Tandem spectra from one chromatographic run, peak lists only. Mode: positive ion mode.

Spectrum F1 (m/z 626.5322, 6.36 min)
strong (>30%): 626.5382 609.5084 295.2274 309.2420
medium (5-30%): 277.2164 327.2526 591.4958
weak (<5%): 165.1252 139.1108 355.0762

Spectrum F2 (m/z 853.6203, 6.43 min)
strong (>30%): 795.5167
medium (5-30%): 793.4921 579.5346 580.5325 765.5403 373.0949 357.0802
weak (<5%): 580.5533 356.0799 790.5331

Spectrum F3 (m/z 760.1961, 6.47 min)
strong (>30%): 760.1968 371.1013
medium (5-30%): 355.0648 281.0552 341.0153 579.5275 653.1315 445.1139 445.1296 700.5075

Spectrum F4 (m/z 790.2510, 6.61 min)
strong (>30%): 790.2499
medium (5-30%): 355.0694 371.1018 429.0872 741.1943 503.1059 445.1205 341.0205 281.0522 237.0776

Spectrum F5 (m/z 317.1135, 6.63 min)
strong (>30%): 317.1172
medium (5-30%): 256.9617 256.9766

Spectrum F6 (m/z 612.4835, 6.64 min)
strong (>30%): 612.4846 549.4437
medium (5-30%): 595.4629 279.1626 567.4564 195.0985 183.1314 251.1022 533.4503 549.4676

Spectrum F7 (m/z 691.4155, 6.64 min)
strong (>30%): 413.2660 691.4161
medium (5-30%): 301.1406

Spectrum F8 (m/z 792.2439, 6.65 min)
strong (>30%): 579.5312
medium (5-30%): 792.2518 607.5526 705.4958 705.4836
weak (<5%): 505.1044 705.5104 340.3204 734.5921

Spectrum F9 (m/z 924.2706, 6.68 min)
strong (>30%): 924.2701 371.1018 355.0706 429.0894 445.1210
medium (5-30%): 889.2343 341.0186 281.0513 503.1078 519.1381

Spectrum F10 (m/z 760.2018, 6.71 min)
strong (>30%): 760.1992 371.1019 355.0705
medium (5-30%): 184.0728 429.0902 281.0513 445.1187
weak (<5%): 223.0639 266.9974 341.0172

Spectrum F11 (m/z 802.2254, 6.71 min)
strong (>30%): 802.2283 715.4625 532.2413
medium (5-30%): 445.2047 59.0638
weak (<5%): 563.0626 742.4824 445.1873

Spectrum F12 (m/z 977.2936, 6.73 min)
strong (>30%): 977.2993
medium (5-30%): 941.4366 699.5044 71.0620 917.3873 917.4207
weak (<5%): 857.4128 59.0634

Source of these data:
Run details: method: reversed-phase LC-MS QTOF positive mode; run type: standard; material: lipid standards
Study: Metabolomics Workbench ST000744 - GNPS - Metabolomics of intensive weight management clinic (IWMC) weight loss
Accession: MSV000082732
